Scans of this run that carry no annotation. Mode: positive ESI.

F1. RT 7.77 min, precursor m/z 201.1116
strong (>30%): 111.0923 129.0768 183.1167
medium (5-30%): 147.1944 155.0787
weak (<5%): 153.1884 157.0998 169.0706 171.0813 173.1544 183.8066

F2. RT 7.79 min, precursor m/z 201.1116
strong (>30%): 129.0605 183.0610
medium (5-30%): 111.0637 147.0101 155.0372
weak (<5%): 101.0794 145.1428 153.1276 156.9857 159.1574 165.1479 168.9698 171.0139 173.0623

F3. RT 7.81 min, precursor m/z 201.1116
strong (>30%): 111.1035 129.0737 183.0991
medium (5-30%): 147.0703 155.0504
weak (<5%): 101.1224 153.1723 157.0610 165.1699 169.0390 171.1089 173.0794

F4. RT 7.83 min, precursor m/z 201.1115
strong (>30%): 129.0727 183.1060
medium (5-30%): 111.0892 147.0853 155.0288
weak (<5%): 101.0939 145.1641 153.1825 157.0542 165.1481 169.0947 171.0618 173.1243

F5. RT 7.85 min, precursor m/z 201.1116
strong (>30%): 111.1082 129.0781 183.1411
medium (5-30%): 147.0800 155.0367 169.0567
weak (<5%): 101.1344 114.1206 153.0656 157.0469 165.1333 170.9380 173.1382 184.1417

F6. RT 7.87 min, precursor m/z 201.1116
strong (>30%): 129.0506 183.0463
medium (5-30%): 111.1467 147.0533
weak (<5%): 101.1341 141.0998 153.0951 155.0069 157.0407 159.0487 165.1180 168.9754 171.0560 173.1425

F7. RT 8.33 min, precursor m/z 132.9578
strong (>30%): 88.9834 101.0607
medium (5-30%): 87.0652 88.0521 91.0854 105.0923 115.0419
weak (<5%): 97.0771 116.1373 119.1375

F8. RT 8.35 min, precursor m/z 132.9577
strong (>30%): 88.9959 101.0251
medium (5-30%): 86.1229 87.0474 88.0511 105.0779 115.0565
weak (<5%): 73.0352 74.0536 90.0150 91.1263 97.0468 99.9883 104.1434 116.1482 118.9450

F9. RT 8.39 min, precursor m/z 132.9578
strong (>30%): 88.9887 101.0417
medium (5-30%): 87.0887 88.0832 105.0852 115.0281
weak (<5%): 90.0705 97.0914 100.0190 103.0596 116.1415 119.1077

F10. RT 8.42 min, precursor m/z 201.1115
strong (>30%): 111.1165 129.0876 183.1135
medium (5-30%): 147.1334 155.0365 169.0255 170.9775
weak (<5%): 153.0535 157.1206 158.1551 165.0845 172.0705 173.1100 184.1263 186.0127

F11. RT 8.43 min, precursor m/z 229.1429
strong (>30%): 129.1024 147.0722 211.1233
medium (5-30%): 111.1226 193.0990 199.0552
weak (<5%): 88.0964 141.0783 142.1404 145.0294 157.0421 159.0208 171.0385 173.0858 182.9524 185.1386 197.0469 210.2063

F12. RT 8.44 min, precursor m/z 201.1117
strong (>30%): 129.0397 183.0797
medium (5-30%): 111.0796 147.1444 155.0469 169.0164 171.0881
weak (<5%): 101.0995 137.1796 145.0863 153.2004 157.0976 165.1089 173.1711 184.0034

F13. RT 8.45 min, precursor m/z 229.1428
strong (>30%): 129.1024 147.0919 211.1433
medium (5-30%): 111.1319 185.0695 193.1448 199.0611
weak (<5%): 83.0921 101.0735 141.1002 145.1571 159.0876 168.9481 171.1256 183.0805 187.1843 197.0787 212.0705

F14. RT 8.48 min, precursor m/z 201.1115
strong (>30%): 129.0790 183.0961
medium (5-30%): 111.1168 147.1161 155.0418 169.0351 171.0091
weak (<5%): 101.1205 137.1629 153.0762 156.2034 157.0363 165.1237 172.0700 173.0540 187.1957

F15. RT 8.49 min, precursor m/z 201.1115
strong (>30%): 129.0472 183.0902
medium (5-30%): 111.0778 147.0798 155.0423 169.0175 171.0116
weak (<5%): 101.0932 137.1463 145.1696 153.1710 157.0290 159.1885 165.0034 172.0638 173.0946

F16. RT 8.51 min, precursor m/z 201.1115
strong (>30%): 129.0902 183.0931
medium (5-30%): 111.0844 147.0283 155.0578 169.0326 171.0155
weak (<5%): 101.1382 137.1641 141.1015 145.1447 153.1044 156.0910 157.0105 159.1824 165.1814 172.0570 173.1223

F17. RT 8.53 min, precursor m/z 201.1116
strong (>30%): 129.0933 183.1083
medium (5-30%): 111.0995 147.0582 155.0499 169.0056 170.9689
weak (<5%): 145.0633 153.1185 157.0206 158.0703 165.1534 172.1049 173.1272 184.1300

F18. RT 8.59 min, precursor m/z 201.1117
strong (>30%): 129.1079 183.1267
medium (5-30%): 111.1085 147.1170 155.0785 169.0588 171.0547
weak (<5%): 135.0576 137.1171 153.1327 156.0996 157.0664 158.0522 159.1959 165.1348 172.0208 173.1199 184.0154

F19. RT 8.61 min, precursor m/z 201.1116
strong (>30%): 129.0583 183.0782
medium (5-30%): 111.0928 147.0818 155.0566 169.0030 171.0296
weak (<5%): 101.0957 114.0875 137.1778 145.1931 153.1750 157.0929 165.1089 172.0569 173.0673

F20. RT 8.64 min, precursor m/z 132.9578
strong (>30%): 88.9533 101.0006
medium (5-30%): 86.0809 87.0455 88.0462 105.0743 115.1425
weak (<5%): 90.0569 91.0509 97.1301 103.0378 116.1311 119.1124

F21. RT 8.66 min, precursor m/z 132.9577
strong (>30%): 88.9766 101.0311
medium (5-30%): 87.0908 88.1046 105.0938 115.1337
weak (<5%): 116.0971 119.0763

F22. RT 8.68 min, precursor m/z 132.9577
strong (>30%): 88.9762 101.0439
medium (5-30%): 86.1122 87.0742 88.0405 105.0930 115.1448
weak (<5%): 85.1163 90.0708 91.0487 97.1219 103.1064 119.0707

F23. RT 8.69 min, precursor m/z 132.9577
strong (>30%): 88.9797 101.0507
medium (5-30%): 87.1051 88.0834 105.1047 115.0652
weak (<5%): 90.0444 116.0807 119.0702

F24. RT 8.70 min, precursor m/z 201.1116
strong (>30%): 111.1064 129.0855 183.1536
medium (5-30%): 147.1141 155.0767 169.0537 171.0501
weak (<5%): 101.1261 145.1145 157.0760 173.1355 184.1619

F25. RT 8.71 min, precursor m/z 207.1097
strong (>30%): 161.1382 175.0450 189.1901
medium (5-30%): 135.1624 137.1740 147.1371 149.1007 151.0749 162.1940 163.1382 164.0373 165.1704 177.0896 179.0398 186.9580 190.1425 192.1974
weak (<5%): 171.1747

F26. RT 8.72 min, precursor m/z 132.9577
strong (>30%): 89.0026 101.0010
medium (5-30%): 87.1146 88.0670 105.1338 115.0381
weak (<5%): 90.0249 91.1217 97.0957 103.0541 119.0851

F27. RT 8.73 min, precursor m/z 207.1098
strong (>30%): 189.0678 190.0645
medium (5-30%): 135.0330 137.1563 147.1017 151.1871 161.1373 162.1505 163.0623 174.9924 177.1549 179.1485
weak (<5%): 121.1317 133.0645 164.1540 165.1283 187.1127 192.1870

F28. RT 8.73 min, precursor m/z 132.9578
strong (>30%): 88.9809 101.0437
medium (5-30%): 86.1041 88.0123 115.0454
weak (<5%): 90.1103 97.1070 104.0647 118.9446

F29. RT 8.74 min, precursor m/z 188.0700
strong (>30%): 146.1245
medium (5-30%): 170.1119
weak (<5%): 160.1132

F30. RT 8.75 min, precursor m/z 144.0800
strong (>30%): 98.1211 112.1180
medium (5-30%): 99.0996 100.1288 101.0394 103.0461
weak (<5%): 56.0344 70.0799 85.0803 86.1119 89.0854 96.0718 97.1165 113.1290 118.1208 128.0839 129.1435

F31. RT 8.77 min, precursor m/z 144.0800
strong (>30%): 112.0341 127.0840
medium (5-30%): 84.1115 88.0642 101.1078 102.0844 116.1049
weak (<5%): 73.1052 82.9989 85.1002 115.0761 128.1709 130.0730

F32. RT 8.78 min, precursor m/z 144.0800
strong (>30%): 88.1253 99.0821 101.0955 126.0870
medium (5-30%): 60.0230 85.1108 87.0401 99.8720 102.9944 109.0548 134.1380

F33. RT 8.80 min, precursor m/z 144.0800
strong (>30%): 117.1436 127.1553
medium (5-30%): 99.1133 101.0384 126.0564 128.0772
weak (<5%): 57.0654 60.0920

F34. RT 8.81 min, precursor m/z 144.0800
strong (>30%): 112.1186 127.0750
medium (5-30%): 98.1114 102.0635 116.0766
weak (<5%): 88.0896 113.0247 115.0262 128.0428

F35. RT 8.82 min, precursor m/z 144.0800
strong (>30%): 99.1295 112.1275 117.1528 127.0519
medium (5-30%): 88.1137 126.1015
weak (<5%): 100.1063 101.0710 101.9633 109.0776 129.0525

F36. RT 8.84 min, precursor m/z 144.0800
strong (>30%): 117.1484 127.0576
medium (5-30%): 99.0931 112.0847 116.0415 126.1284
weak (<5%): 89.9541 100.0211 100.9624 102.8912 113.0820 118.0600

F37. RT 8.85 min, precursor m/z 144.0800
strong (>30%): 127.0789
medium (5-30%): 99.0804 110.9940 126.0995
weak (<5%): 62.0408 74.0574 101.0577 114.9872 128.1293

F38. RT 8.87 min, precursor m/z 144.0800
strong (>30%): 99.0794 127.0699
medium (5-30%): 73.0984 97.9310 126.0781
weak (<5%): 82.0241 95.1124 101.9626 113.1175 116.1258

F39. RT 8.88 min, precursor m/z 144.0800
strong (>30%): 127.0518
medium (5-30%): 85.1215 99.1310
weak (<5%): 69.0066 73.0151 90.0709 100.0148 101.9632 115.0710 118.1031 128.1620

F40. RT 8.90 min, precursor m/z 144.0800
strong (>30%): 99.0923
medium (5-30%): 56.9956 88.0820 100.1168 101.0298 102.0022 114.9268 135.0791
weak (<5%): 55.9664 71.1018 103.1107 128.1175 129.0133

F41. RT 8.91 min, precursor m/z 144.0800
strong (>30%): 127.0904
medium (5-30%): 99.1346 101.1010 109.0694 126.1379
weak (<5%): 85.0507 102.0769 111.1462 114.0862 128.0579

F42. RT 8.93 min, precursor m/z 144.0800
strong (>30%): 99.0403 112.0470 127.0516
medium (5-30%): 84.0619 88.0314 98.0872 126.1132 128.1223 129.0184
weak (<5%): 70.0941 83.0869 100.0942 101.0602 102.9850 109.0806 112.9928 115.0832

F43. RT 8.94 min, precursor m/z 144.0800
strong (>30%): 127.0749
medium (5-30%): 98.0713 99.1202 116.1250 117.1318 126.1543
weak (<5%): 85.1184 100.1230 101.0768 101.9500 109.0293 118.0947 131.1419

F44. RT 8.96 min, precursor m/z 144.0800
strong (>30%): 127.0563
medium (5-30%): 98.0935 99.0962 101.0882 117.1011 126.1639
weak (<5%): 91.1091 102.0924 111.1469 113.1121 114.9786 128.0406 129.0964 140.1446

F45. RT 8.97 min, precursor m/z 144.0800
strong (>30%): 127.0506
medium (5-30%): 98.0697 99.1214 116.1020 117.1315 126.1214
weak (<5%): 73.0853 101.0107 108.1199 113.0662 115.0451

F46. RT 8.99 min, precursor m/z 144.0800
strong (>30%): 99.1152 112.0930 127.0664
medium (5-30%): 84.1210 85.0696 98.0941 101.0339 102.0772 117.0999 126.1547
weak (<5%): 72.0181 103.0828 109.1341 111.1024 113.0163 114.0910 118.1445 127.9925

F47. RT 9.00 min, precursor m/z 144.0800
strong (>30%): 112.0604 127.0337
medium (5-30%): 84.0394 85.0508 98.0934 99.1010 116.1408 117.0700
weak (<5%): 70.0917 74.0980 100.0892 101.0010 102.0867 109.0567 113.0423 115.0262 128.0401

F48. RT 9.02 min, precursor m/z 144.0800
strong (>30%): 99.0395 112.0449 127.0826
medium (5-30%): 98.1008 101.0682 102.1367 117.1540 125.9941
weak (<5%): 85.1088 100.0998 103.1122 109.1162 111.1194 114.0212 114.9784 128.1675

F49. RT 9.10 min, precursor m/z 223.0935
strong (>30%): 190.9897 205.0553
medium (5-30%): 119.1317 151.0292 163.1959 167.1073 177.1590 178.2258 179.1519 192.9698 195.0519 204.1623 209.1177
weak (<5%): 181.0861 187.1322 206.1991 207.0669 223.0943

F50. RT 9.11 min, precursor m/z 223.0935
strong (>30%): 191.0415 205.0502
medium (5-30%): 149.1006 151.1387 163.1065 166.1841 167.1240 177.1616 178.1170 179.1497 193.0493 195.1573 204.1082 207.1513 209.0349
weak (<5%): 181.1272 187.1992 190.1286

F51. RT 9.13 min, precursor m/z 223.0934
strong (>30%): 191.0094 205.0215
medium (5-30%): 149.1007 151.0700 163.1236 165.1756 177.1275 178.1085 179.1164 181.1272 190.0458 192.9868 195.1157 204.1227 208.8334
weak (<5%): 164.1750 192.1460 207.0819

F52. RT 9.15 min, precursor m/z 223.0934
strong (>30%): 190.9862 205.1036
medium (5-30%): 149.1245 150.9977 163.1126 165.1830 166.2052 167.1357 177.1817 178.1173 179.0520 187.2165 192.8055 195.0523 204.2357 209.1011
weak (<5%): 180.1835 207.0935

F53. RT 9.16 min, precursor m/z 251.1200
strong (>30%): 223.0309
medium (5-30%): 190.9768 205.0471 218.9818 233.1554
weak (<5%): 161.1574 175.1003 206.1681 207.0423 209.0045 221.0836 237.0237

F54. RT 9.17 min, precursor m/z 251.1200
strong (>30%): 223.0356
medium (5-30%): 205.0789 207.0157 219.0093 233.1733
weak (<5%): 175.1558 179.1982 191.0377 193.1450 209.0555 215.1765 237.0080

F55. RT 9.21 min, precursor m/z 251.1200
strong (>30%): 222.9492
medium (5-30%): 204.9267 218.9833 233.1011
weak (<5%): 175.0473 190.8520 193.1694 195.0471 207.0217 208.1119 209.0120 215.2285 221.1050 236.2885 237.0702

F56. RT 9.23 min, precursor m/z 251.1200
strong (>30%): 223.0304
medium (5-30%): 190.9980 205.0621 219.0059 233.1805
weak (<5%): 179.1814 195.0865 206.1331 207.0540 209.0541 220.9934 224.0462 237.0085

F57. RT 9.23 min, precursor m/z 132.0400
strong (>30%): 86.0950 88.9722
medium (5-30%): 87.0336 88.0028 100.0573 105.0244
weak (<5%): 101.0855 114.1422

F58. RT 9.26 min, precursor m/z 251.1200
strong (>30%): 223.0230
medium (5-30%): 204.9768 219.0110 233.0162
weak (<5%): 146.9287 175.1191 178.9492 191.0008 206.2554 207.1227 208.2356 208.9992 215.2181 220.9854 236.9825

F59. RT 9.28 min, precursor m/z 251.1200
strong (>30%): 223.0282
medium (5-30%): 205.0018 207.0116 218.9815 233.0851
weak (<5%): 147.1543 178.9627 191.0423 195.1051 208.9948 215.0965 221.1202 237.0821

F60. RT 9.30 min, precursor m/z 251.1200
strong (>30%): 223.0134
medium (5-30%): 205.0166 207.0356 219.0242 233.0735
weak (<5%): 147.0703 178.9385 191.0452 195.0966 206.1080 208.0891 208.9990 217.0883 221.0673 234.0256 237.0760

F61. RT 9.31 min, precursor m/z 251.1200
strong (>30%): 223.0218
medium (5-30%): 204.9953 206.8117 219.0152 233.0748
weak (<5%): 147.0795 179.0613 189.0071 191.0151 195.1523 208.1155 209.0096 221.0523 237.1602

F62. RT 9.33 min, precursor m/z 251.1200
strong (>30%): 222.9972
medium (5-30%): 205.0231 219.0245 233.0812
weak (<5%): 147.1194 179.0150 189.0791 191.0094 206.2072 207.0384 209.0615 217.1320 220.9839 223.7776 236.9885

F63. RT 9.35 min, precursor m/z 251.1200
strong (>30%): 223.0385
medium (5-30%): 205.0078 207.0555 219.0273 233.1401
weak (<5%): 147.1894 190.9883 193.0454 206.1435 208.9799 215.1450 217.1790 221.1241 237.0647

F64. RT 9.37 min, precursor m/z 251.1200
strong (>30%): 223.0062
medium (5-30%): 191.0640 204.9847 219.0262 233.0944
weak (<5%): 147.0721 179.0536 193.1353 206.2362 207.1162 208.0819 209.0305 215.1321 221.0795 223.8585 233.9967 237.0341

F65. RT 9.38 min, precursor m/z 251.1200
strong (>30%): 223.0512
medium (5-30%): 204.9975 207.0696 219.0519 233.1399
weak (<5%): 175.0873 191.0409 193.0775 206.2386 209.0348 215.1824 221.1487 223.7791 237.1627

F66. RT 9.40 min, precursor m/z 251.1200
strong (>30%): 223.0313
medium (5-30%): 205.0645 207.0434 219.0193 233.1134
weak (<5%): 147.0663 175.0224 177.0799 190.9900 195.0320 206.0597 209.0078 237.0075

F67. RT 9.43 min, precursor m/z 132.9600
strong (>30%): 88.9341 101.0021
medium (5-30%): 87.0690 105.0766
weak (<5%): 88.1214 89.9714 115.1343 116.1393 119.0077

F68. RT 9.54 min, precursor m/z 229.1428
strong (>30%): 129.1009 147.0626 211.1355
medium (5-30%): 111.0975 181.1310 193.1635 197.0292
weak (<5%): 157.1869 169.1675 173.0292 183.0257 185.1234 186.0165 187.2111 199.0476 201.0574 212.1630 214.1227

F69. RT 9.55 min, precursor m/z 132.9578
strong (>30%): 88.0729 88.9872 100.9842
medium (5-30%): 86.0799 87.0525 105.0564
weak (<5%): 90.0073 103.0503 115.0901 116.1305

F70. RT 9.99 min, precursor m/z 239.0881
strong (>30%): 131.1541 207.0382 221.1212
medium (5-30%): 88.1118 179.0893 182.1617 193.0671 195.0089 196.9899 211.0494
weak (<5%): 152.0686 158.1519 183.0704 192.0824 196.1403 203.1363 206.2107 220.1392

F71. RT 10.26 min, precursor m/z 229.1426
strong (>30%): 129.1004 147.0828 211.1500
medium (5-30%): 111.0748 193.2262 197.0491
weak (<5%): 141.1396 155.1737 157.0360 159.1969 173.1650 183.1482 185.1701 186.1036 187.1703 198.9648 201.2462 202.1371

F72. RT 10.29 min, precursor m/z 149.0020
strong (>30%): 121.0231
medium (5-30%): 107.0552 116.9837
weak (<5%): 105.1419 119.1178 122.1189 131.0668 135.0515

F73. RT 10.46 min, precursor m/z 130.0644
strong (>30%): 84.1104 102.1118
medium (5-30%): 86.0533 87.0790 98.1003 101.0677 112.0924 113.1188
weak (<5%): 68.8834 69.9969 73.1023 97.1362 103.1351

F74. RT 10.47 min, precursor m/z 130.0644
strong (>30%): 84.0703 102.1110
medium (5-30%): 86.0410 87.0876 112.1127 113.0641
weak (<5%): 70.0348 97.1127 101.0521 103.1030 114.1057

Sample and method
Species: Homo sapiens
Instrument: LTQ Orbitrap Velos (Thermo Scientific)
Preparation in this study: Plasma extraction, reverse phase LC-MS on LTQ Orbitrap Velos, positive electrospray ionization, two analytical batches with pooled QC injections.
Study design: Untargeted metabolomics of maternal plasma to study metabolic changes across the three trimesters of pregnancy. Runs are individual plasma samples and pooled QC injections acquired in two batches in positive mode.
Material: maternal plasma
Title: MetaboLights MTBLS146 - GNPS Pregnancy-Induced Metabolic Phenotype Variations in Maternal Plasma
